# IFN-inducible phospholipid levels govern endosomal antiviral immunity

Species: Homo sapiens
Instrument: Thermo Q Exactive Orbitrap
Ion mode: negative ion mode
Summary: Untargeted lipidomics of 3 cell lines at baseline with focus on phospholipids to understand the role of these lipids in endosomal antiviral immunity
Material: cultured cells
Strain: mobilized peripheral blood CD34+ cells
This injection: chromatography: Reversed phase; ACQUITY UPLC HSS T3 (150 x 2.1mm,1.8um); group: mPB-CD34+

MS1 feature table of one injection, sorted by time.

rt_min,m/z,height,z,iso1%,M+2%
6.13,255.248,7.7e3,-,-,-
6.13,199.098,7.3e3,-,-,-
6.13,299.224,6.4e3,-,-,-
6.13,295.139,4.2e3,-,-,-
6.13,244.824,3.9e3,-,-,-
6.13,284.196,3.7e3,-,-,-
6.14,488.131,9.4e3,-,-,-
6.14,307.196,9.1e3,-,-,-
6.14,381.115,7.7e3,-,-,-
6.14,674.363,6.4e3,-,-,-
6.14,1165.990,4.8e3,-,-,-
6.14,216.880,4.6e3,-,-,-
6.14,1281.002,4.6e3,-,-,-
6.14,778.600,4.3e3,-,-,-
6.14,209.823,4.3e3,-,-,-
6.15,594.343,9.3e3,-,-,-
6.15,284.992,7.0e3,-,-,-
6.15,172.142,5.8e3,-,-,-
6.15,465.129,4.8e3,-,-,-
6.15,242.185,4.5e3,-,-,-
6.15,341.271,4.4e3,-,-,-
6.15,172.098,4.3e3,-,-,-
6.17,384.968,6.4e3,-,-,-
6.17,207.139,5.9e3,-,-,-
6.17,208.940,5.1e3,-,-,-
6.17,283.249,4.4e3,-,-,-
6.18,172.830,5.6e3,-,-,-
6.18,297.208,4.6e3,-,-,-
6.18,339.328,4.1e3,-,-,-
6.19,165.837,5.3e3,-,-,-
6.19,208.109,3.9e3,-,-,-
6.19,313.240,3.8e3,-,-,-
6.20,232.870,5.2e3,-,-,-
6.20,272.232,5.2e3,-,-,-
6.20,256.201,4.4e3,-,-,-
6.20,161.885,4.1e3,-,-,-
6.21,255.223,5.9e3,-,-,-
6.21,309.281,5.7e3,-,-,-
6.21,157.051,5.2e3,-,-,-
6.21,205.160,3.7e3,-,-,-
